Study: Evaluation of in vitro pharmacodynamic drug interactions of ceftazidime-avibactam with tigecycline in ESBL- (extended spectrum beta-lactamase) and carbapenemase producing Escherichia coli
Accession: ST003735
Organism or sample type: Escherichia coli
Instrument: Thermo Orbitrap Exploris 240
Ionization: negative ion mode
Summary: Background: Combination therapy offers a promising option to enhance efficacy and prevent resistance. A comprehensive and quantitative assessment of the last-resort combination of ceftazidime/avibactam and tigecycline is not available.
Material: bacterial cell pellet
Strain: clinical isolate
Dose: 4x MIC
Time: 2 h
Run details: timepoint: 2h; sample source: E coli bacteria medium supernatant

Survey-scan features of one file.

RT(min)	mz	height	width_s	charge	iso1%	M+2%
7.93	155.9113	2.3e6	5	-	-	-
7.93	75.0088	1.9e5	36	-	-	-
7.93	311.9122	1.2e5	15	-	-	-
7.93	170.8368	9.2e4	8	-	-	-
7.93	171.0664	7.5e4	11	-	-	-
7.93	222.9681	6.2e4	17	-	-	-
7.94	116.9287	7.3e4	4	-	-	-
7.94	133.8872	6.9e4	16	-	-	-
7.94	116.0354	6.3e4	8	-	-	-
7.95	173.8314	3.4e5	4	-	-	-
7.95	185.9279	1.8e5	2	-	-	-
7.95	179.9558	1.6e5	6	-	-	-
7.95	173.0043	1.3e5	7	-	-	-
7.95	96.9222	1.1e5	20	-	-	-
7.96	164.8397	1.7e6	3	-	-	-
7.96	159.9056	9.4e5	5	1	7	11
7.96	194.9060	2.8e5	4	-	-	-
7.96	181.9529	6.7e4	6	-	-	-
7.97	61.0181	2.1e6	4	-	-	-
7.97	92.9281	9.4e5	4	-	-	-
7.97	219.8455	3.2e5	3	-	-	-
7.97	221.8425	2.1e5	3	-	-	-
7.97	87.0088	1.3e5	32	-	-	-
7.97	213.8799	7.2e4	6	-	-	-
7.97	271.2280	6.6e4	165	-	-	-
7.97	194.9558	6.2e4	24	-	-	-
7.97	178.8590	6.0e4	4	-	-	-
7.98	269.2123	2.8e5	256	1	21	-
7.98	170.8382	8.5e4	7	-	-	-
7.98	284.7749	7.4e4	4	-	-	-
7.98	302.7462	6.2e4	4	-	-	-
7.98	196.8771	6.1e4	4	-	-	-
7.98	150.8868	6.0e4	3	-	-	-
7.98	234.8509	6.0e4	4	-	-	-
7.98	232.8539	5.9e4	5	-	-	-
7.98	168.8409	5.7e4	6	-	-	-
7.98	152.8839	5.6e4	4	-	-	-
7.99	134.8948	1.7e6	7	-	-	-
7.99	132.8680	1.1e6	6	-	-	-
7.99	186.9248	7.7e5	4	-	-	-
7.99	172.8323	7.7e5	4	-	-	-
7.99	134.8650	5.9e5	7	-	-	-
7.99	136.8918	5.8e5	5	-	-	-
7.99	206.9746	3.5e5	4	-	-	-
7.99	297.2436	1.9e5	234	1	31	-
7.99	119.9471	1.8e5	7	-	-	-
7.99	135.8949	1.8e5	6	-	-	-
7.99	166.8333	1.5e5	4	-	-	-
7.99	213.9510	1.3e5	3	-	-	-
7.99	193.8540	1.3e5	4	-	-	-
7.99	170.8292	1.2e5	6	-	-	-
7.99	183.9273	1.0e5	4	-	-	-
7.99	300.7490	9.0e4	4	-	-	-
7.99	121.9442	7.1e4	6	-	-	-
7.99	208.9721	7.0e4	3	-	-	-
7.99	176.8296	6.8e4	6	-	-	-
8.00	61.0182	2.0e6	3	-	-	-
8.00	134.8950	1.1e6	3	-	-	-
8.00	153.8688	5.7e5	4	-	-	-
8.00	155.8658	4.2e5	4	-	-	-
8.00	61.9873	2.3e5	3	-	-	-
8.00	234.9759	2.2e5	54	-	-	-
8.00	189.8583	1.8e5	4	-	-	-
8.00	294.1793	1.3e5	7	-	-	-
8.00	202.0291	1.0e5	56	-	-	-
8.00	154.8689	8.1e4	4	-	-	-
8.00	182.9636	7.6e4	4	-	-	-
8.00	119.0351	7.1e4	109	-	-	-
8.00	186.1137	5.9e4	5	-	-	-
8.02	217.0031	1.4e6	56	1	7	-
8.02	201.8022	6.9e5	4	-	-	-
8.02	189.8615	3.6e5	4	-	-	-
8.02	193.8157	3.5e5	4	-	-	-
8.02	191.8588	2.3e5	3	-	-	-
8.02	187.8611	2.3e5	4	-	-	-
8.02	176.8368	1.0e5	3	-	-	-
8.02	101.0245	9.5e4	71	-	-	-
8.02	157.8628	8.1e4	4	-	-	-
8.02	356.1720	5.8e4	3	-	-	-
8.03	255.8222	2.4e6	3	-	-	-
8.03	61.0181	2.2e6	3	-	-	-
8.03	259.8162	8.7e5	6	-	-	-
8.03	176.8263	7.4e5	6	-	-	-
8.03	261.8924	6.1e5	3	-	-	-
8.03	263.8895	4.8e5	3	-	-	-
8.03	167.8369	4.1e5	3	-	-	-
8.03	299.8662	3.9e5	3	-	-	-
8.03	367.8928	3.3e5	3	-	-	-
8.03	243.8994	3.1e5	2	-	-	-
8.03	297.8692	3.1e5	3	-	-	-
8.03	190.8594	3.0e5	3	-	-	-
8.03	365.8959	2.9e5	3	-	-	-
8.03	169.8339	2.9e5	3	-	-	-
8.03	216.8805	2.6e5	2	-	-	-
8.03	192.8565	2.2e5	3	-	-	-
8.03	240.9697	2.1e5	24	-	-	-
8.03	253.8268	1.8e5	3	-	-	-
8.03	258.8189	1.6e5	5	-	-	-
8.03	256.8220	1.3e5	3	-	-	-
8.03	369.8899	1.1e5	3	-	-	-
8.03	301.8632	1.1e5	3	-	-	-
8.03	178.8233	9.2e4	8	-	-	-
8.03	265.8866	8.6e4	4	-	-	-
8.03	244.9654	7.9e4	30	-	-	-
8.04	199.8493	1.3e5	3	-	-	-
8.04	242.9666	1.0e5	34	-	-	-
8.05	201.0256	1.7e6	56	1	12	13
8.05	235.9738	2.8e5	54	-	-	-
8.05	105.9895	7.7e4	53	-	-	-
8.05	232.9755	7.4e4	45	-	-	-
8.05	202.9875	6.0e4	41	-	-	-
8.06	146.9661	2.0e6	3	-	-	-
8.07	89.0245	7.4e5	9	-	-	-
8.07	162.9400	3.7e5	3	-	-	-
8.07	132.9465	1.9e5	3	-	-	-
8.07	94.9654	7.6e4	4	-	-	-
8.08	142.9753	6.5e5	3	-	-	-
8.08	83.0251	6.5e5	30	-	-	-
8.09	236.9714	7.9e4	53	-	-	-
8.09	157.0174	7.4e4	4	-	-	-
8.10	159.9655	1.4e5	9	-	-	-
8.10	314.9803	9.8e4	9	-	-	-
8.10	328.9007	9.6e4	8	-	-	-
8.11	61.0181	2.1e6	7	-	-	-
8.11	127.0014	3.3e5	9	-	-	-
8.11	352.2134	1.9e5	6	1	19	-
8.11	299.0023	1.5e5	8	-	-	-
8.11	238.9941	1.4e5	8	-	-	-
8.11	266.0784	1.0e5	8	1	18	-
8.11	396.9797	6.8e4	8	1	22	33
8.12	142.9753	1.2e6	5	1	3	7
8.12	352.9453	6.3e5	5	1	10	22
8.12	450.9223	3.7e5	5	1	12	27
8.12	254.9680	2.9e5	6	1	7	14
8.12	336.9713	2.1e5	8	1	10	14
8.12	434.9484	1.5e5	8	1	13	24
8.12	548.8990	1.5e5	4	1	14	37
8.12	221.1548	1.0e5	8	-	-	-
8.12	426.8778	9.0e4	7	-	-	-
8.12	532.9251	8.7e4	6	-	-	-
8.12	134.9435	8.2e4	8	-	-	-
8.12	646.8756	7.3e4	4	-	-	-
8.12	235.1215	7.1e4	8	1	17	-
8.12	524.8546	6.3e4	6	-	-	-
8.12	204.1242	6.0e4	7	-	-	-
8.13	221.0308	4.5e5	6	1	8	7
8.13	119.0171	2.4e5	13	1	6	-
8.13	179.0383	1.6e5	17	1	9	-
8.13	338.9295	1.1e5	4	-	-	-
8.13	436.9066	9.3e4	5	-	-	-
8.13	85.0296	8.0e4	9	-	-	-
8.13	412.9576	6.8e4	8	-	-	-
8.14	251.0594	6.6e4	8	-	-	-
8.15	156.9875	1.4e5	4	-	-	-
8.16	91.0302	6.2e4	23	-	-	-
8.18	61.0182	1.9e6	3	-	-	-
8.18	123.9022	2.0e5	15	-	-	-
8.19	180.9237	1.3e5	16	-	-	-
8.21	162.9401	3.3e5	8	-	-	-
8.22	73.0295	2.6e5	4	1	4	-
8.23	60.0173	2.4e6	3	1	2	-
8.23	132.8680	5.2e5	3	-	-	-
8.23	136.8633	1.2e5	7	-	-	-
8.26	215.0329	7.6e4	42	-	-	-
8.29	61.0181	2.1e6	11	-	-	-
8.29	65.0146	1.2e5	46	-	-	-
8.30	132.8680	5.2e5	4	-	-	-
8.31	146.9661	1.7e6	7	-	-	-
8.31	170.8334	3.9e5	2	1	6	-
8.31	250.9817	1.0e5	38	-	-	-
8.32	179.0383	1.1e5	4	1	12	-
8.32	187.0100	7.3e4	54	-	-	-
8.36	127.0014	3.2e5	7	-	-	-
8.37	132.8680	5.2e5	6	-	-	-
8.38	73.0296	2.9e5	20	-	-	-
8.44	132.8680	5.2e5	6	-	-	-
8.44	127.0014	3.0e5	4	-	-	-
8.44	173.8314	9.4e4	7	-	-	-
8.44	125.9005	7.5e4	54	-	-	-
8.46	179.0383	1.1e5	9	-	-	-
8.47	85.9997	9.8e4	54	-	-	-
8.48	171.8344	1.0e5	8	-	-	-
8.49	146.9661	2.0e6	12	-	-	-
8.49	73.0296	2.9e5	4	-	-	-
8.49	136.8634	1.3e5	24	-	-	-
8.51	168.8364	1.5e6	10	-	-	-
8.52	61.0181	2.1e6	14	-	-	-
8.52	89.0245	5.4e5	22	-	-	-
8.55	173.8314	1.2e5	6	-	-	-
8.56	119.9471	1.5e5	24	-	-	-
8.56	179.0383	1.3e5	8	-	-	-
8.57	199.8492	7.0e4	24	-	-	-
8.58	83.0251	3.4e5	6	-	-	-
8.58	61.0206	5.9e4	6	-	-	-
8.60	197.8523	2.5e5	26	1	9	18
8.60	195.8554	2.1e5	26	-	-	-
8.60	176.8263	1.8e5	27	-	-	-
8.60	169.8338	8.7e4	21	1	22	-
8.61	61.0182	1.9e6	3	-	-	-
8.61	168.8364	1.7e6	6	-	-	-
8.61	123.9022	1.8e5	25	-	-	-
8.61	171.8344	1.4e5	20	-	-	-
8.62	174.8273	2.2e5	28	-	-	-
8.62	160.8422	6.1e4	18	-	-	-
8.62	162.8393	6.0e4	21	-	-	-
8.64	61.0181	2.0e6	6	-	-	-
8.64	119.9471	1.5e5	4	-	-	-
8.65	174.8291	5.4e5	27	-	-	-
8.66	146.9661	2.0e6	7	-	-	-
8.66	168.8364	1.7e6	2	-	-	-
8.67	132.8680	5.1e5	4	-	-	-
8.67	167.8369	1.0e5	19	-	-	-
8.67	210.9318	6.5e4	36	-	-	-
8.68	172.8302	1.3e6	28	1	10	-
8.72	83.0251	3.2e5	4	-	-	-
8.72	60.0191	7.9e4	10	-	-	-
8.73	170.8334	2.3e6	7	-	-	-
8.73	73.0295	2.9e5	13	-	-	-
8.73	116.9287	7.9e4	26	-	-	-
8.75	132.8680	4.7e5	6	-	-	-
8.75	208.9347	1.5e5	35	-	-	-
8.76	61.0181	2.0e6	6	-	-	-
8.77	172.8323	2.2e5	31	-	-	-
8.77	123.9022	1.7e5	16	-	-	-
8.77	68.0142	6.8e4	56	-	-	-
8.78	89.0245	4.9e5	11	-	-	-
8.79	73.0296	3.3e5	7	-	-	-
8.80	156.9910	1.0e6	7	-	-	-
8.80	134.8948	2.2e5	20	-	-	-
8.80	134.8663	1.3e5	7	-	-	-
8.80	136.8918	7.7e4	18	-	-	-
8.82	146.9661	2.2e6	9	-	-	-
8.82	165.0195	1.6e5	26	-	-	-
8.83	194.9060	8.4e4	20	-	-	-
8.83	91.0302	6.7e4	32	-	-	-
8.84	286.9121	5.8e4	34	-	-	-
8.85	61.0181	1.9e6	4	-	-	-
8.85	119.9471	2.2e5	11	-	-	-
8.85	121.9442	7.2e4	38	-	-	-
8.85	232.9248	6.7e4	14	-	-	-
8.85	236.9530	6.1e4	16	-	-	-
8.87	83.0251	5.6e5	10	-	-	-
8.88	221.0308	2.4e6	2	-	-	-
8.88	61.0181	2.3e6	11	-	-	-
8.88	688.4918	5.5e5	46	-	-	-
8.88	716.5231	2.4e5	4	-	-	-
8.88	222.0304	2.3e5	2	-	-	-
8.88	714.5074	1.9e5	30	-	-	-
8.88	352.2135	1.8e5	2	-	-	-
8.88	703.5108	1.5e5	2	-	-	-
8.88	251.0593	1.4e5	2	-	-	-
8.88	266.0743	9.9e4	2	-	-	-
8.88	719.4859	6.7e4	2	-	-	-
8.88	293.0286	6.0e4	3	-	-	-
8.89	662.4766	1.2e5	58	1	56	-
8.90	140.9915	3.0e5	5	-	-	-
8.90	299.0063	1.9e5	12	-	-	-
8.90	307.9978	1.2e5	2	-	-	-
8.90	554.0065	1.0e5	2	-	-	-
8.91	61.2264	8.0e5	2	-	-	-
8.91	141.0388	6.4e5	3	-	-	-
8.91	118.9696	2.7e5	15	-	-	-
8.91	381.0098	1.5e5	5	-	-	-
8.92	783.0248	6.1e5	10	-	-	-
8.92	223.0128	2.8e5	7	-	-	-
8.92	171.0276	1.5e5	2	-	-	-
8.93	141.0133	2.0e6	4	-	-	-
8.93	141.0122	1.2e6	6	-	-	-
8.93	141.0407	9.5e5	4	-	-	-
8.93	116.9726	8.4e5	17	-	-	-
8.93	444.9850	6.7e5	12	-	-	-
8.93	305.0139	6.5e5	9	-	-	-
8.93	526.9878	5.7e5	10	-	-	-
8.93	790.0328	3.9e5	9	-	-	-
8.93	605.0038	2.5e5	6	-	-	-
8.93	387.1333	2.2e5	8	-	-	-
8.93	76.2564	2.1e5	3	-	-	-
8.94	701.0219	2.1e6	8	1	19	6
8.94	140.9941	1.3e6	5	-	-	-
8.94	756.0390	5.2e5	7	-	-	-
8.94	608.9905	3.6e5	10	-	-	-
8.94	809.0213	3.5e5	7	-	-	-
8.94	172.9580	3.3e5	8	-	-	-
8.94	358.9952	3.3e5	15	-	-	-
8.94	440.9983	3.2e5	7	-	-	-
8.94	446.9819	3.1e5	4	-	-	-
8.94	364.9791	3.0e5	7	-	-	-
8.94	768.0204	2.8e5	9	-	-	-
8.94	523.0009	2.7e5	12	-	-	-
8.94	574.9932	2.6e5	12	-	-	-
8.94	282.9755	1.8e5	12	-	-	-
8.94	65.0146	1.6e5	4	-	-	-
8.95	209.0044	2.1e6	9	1	9	-
8.95	61.2264	1.8e6	6	-	-	-
8.95	838.0420	1.2e6	5	1	20	-
8.95	831.0348	5.5e5	6	2	52	-
8.95	283.0286	3.6e5	22	-	-	-
8.95	365.0321	3.0e5	19	-	-	-
8.95	79.4495	2.9e5	6	-	-	-
8.95	731.0119	2.9e5	8	-	-	-
8.95	276.9918	2.4e5	11	-	-	-
8.95	687.0061	1.8e5	14	-	-	-
8.96	70.3380	7.0e5	7	-	-	-
8.96	879.5453	3.8e5	7	2	123	-
8.96	96.7575	2.8e5	7	-	-	-
8.96	784.0282	2.1e5	8	-	-	-
8.96	155.0327	2.1e5	6	-	-	-
8.96	610.9873	2.0e5	6	-	-	-
8.96	117.2585	1.9e5	6	-	-	-
8.96	82.0029	1.6e5	6	-	-	-
8.96	127.9966	1.2e5	10	-	-	-
8.97	879.0435	2.1e6	7	-	-	-
8.97	838.5438	5.1e5	4	-	-	-
8.97	872.0362	4.6e5	6	2	52	-
8.97	567.0059	4.4e5	14	-	-	-
8.97	280.9787	4.2e5	13	-	-	-
8.97	797.5425	3.8e5	6	-	-	-
8.97	649.0087	3.3e5	13	-	-	-
8.97	756.5414	2.2e5	5	-	-	-
8.97	666.0683	1.8e5	7	-	-	-
8.97	881.0492	1.3e5	6	-	-	-
8.98	447.0350	3.7e5	14	-	-	-
8.98	320.9971	3.0e5	21	-	-	-
8.98	509.0216	2.9e5	12	-	-	-
8.98	539.0209	2.8e5	6	-	-	-
8.98	727.0177	2.6e5	7	-	-	-
8.98	158.9392	1.7e5	31	-	-	-
8.98	749.0317	1.5e5	6	-	-	-
8.99	362.9822	6.2e5	12	-	-	-
9.00	174.0507	8.6e5	6	-	-	-
9.00	338.0568	3.8e5	6	-	-	-
9.00	420.0603	3.6e5	5	-	-	-
9.00	865.0275	3.5e5	7	-	-	-
9.00	584.0654	2.4e5	6	-	-	-
9.00	492.9907	1.9e5	14	-	-	-
9.00	170.0436	1.8e5	6	-	-	-
9.00	528.9848	1.8e5	10	-	-	-
9.00	198.9756	1.4e5	7	-	-	-
9.02	485.0034	6.3e5	14	-	-	-
9.02	196.9944	3.9e5	12	-	-	-
9.02	502.0629	3.0e5	6	-	-	-
9.02	76.2565	1.9e5	4	-	-	-
9.03	390.0011	3.9e5	11	-	-	-
9.03	345.0159	2.9e5	6	-	-	-
9.03	850.0229	2.8e5	9	-	-	-
9.03	141.0242	2.7e5	12	-	-	-
9.03	112.9857	2.1e5	53	-	-	-
9.03	690.9929	1.8e5	4	-	-	-
9.03	410.9878	1.4e5	5	-	-	-
9.03	129.0056	1.2e5	7	-	-	-
9.03	545.0153	9.9e4	9	-	-	-
9.04	143.9915	1.0e6	19	-	-	-
9.04	142.0232	2.7e5	4	-	-	-
9.04	427.0190	2.3e5	15	-	-	-
9.04	88.0402	2.2e5	7	-	-	-
9.04	472.0038	2.1e5	7	-	-	-
9.04	143.0238	1.1e5	4	-	-	-
9.05	92.0476	5.9e5	9	-	-	-
9.05	529.0377	1.6e5	14	-	-	-
9.05	263.0126	9.6e4	8	-	-	-
9.05	233.1548	8.6e4	18	-	-	-
9.05	99.0064	7.3e4	9	-	-	-
9.06	61.0181	2.3e6	5	-	-	-
9.06	403.0005	5.8e5	16	1	12	-
9.06	738.9995	2.1e5	14	-	-	-
9.06	463.0124	2.1e5	14	-	-	-
9.06	381.0098	1.9e5	11	-	-	-
9.06	307.9977	1.5e5	5	-	-	-
9.06	244.0553	9.5e4	4	-	-	-
9.06	621.0251	9.4e4	4	-	-	-
9.06	171.0277	6.3e4	10	-	-	-
9.07	241.0808	2.5e5	4	-	-	-
9.07	486.0065	6.6e4	5	-	-	-
9.07	449.0323	6.4e4	6	-	-	-
9.08	821.0012	1.4e5	6	-	-	-
9.08	317.9771	8.5e4	5	-	-	-
9.08	306.9819	7.0e4	5	-	-	-
9.09	73.0295	3.7e5	22	-	-	-
9.09	159.0777	2.8e5	6	-	-	-
9.09	305.0976	5.9e4	4	-	-	-
9.09	130.0875	5.8e4	76	-	-	-
9.10	388.9849	8.9e4	8	-	-	-
9.11	179.0383	5.2e5	15	-	-	-
9.11	352.2134	2.5e5	7	1	19	-
9.11	375.1795	1.4e5	8	-	-	-
9.11	221.1548	1.3e5	9	-	-	-
9.11	253.1447	1.2e5	6	-	-	-
9.11	266.0744	1.2e5	7	-	-	-
9.11	61.0205	6.0e4	4	-	-	-
9.12	119.0171	7.2e5	22	-	-	-
9.12	688.4917	5.5e5	11	1	44	-
9.12	702.5074	3.1e5	9	-	-	-
9.12	716.5231	2.4e5	6	1	45	-
9.12	714.5072	2.0e5	8	1	56	-
9.12	662.4762	1.5e5	8	1	56	-
9.12	170.0920	1.2e5	117	-	-	-
9.12	235.1215	8.4e4	13	-	-	-
9.12	719.4864	8.0e4	6	1	56	-
9.12	747.5177	7.4e4	5	-	-	-
9.12	202.0292	6.9e4	128	-	-	-
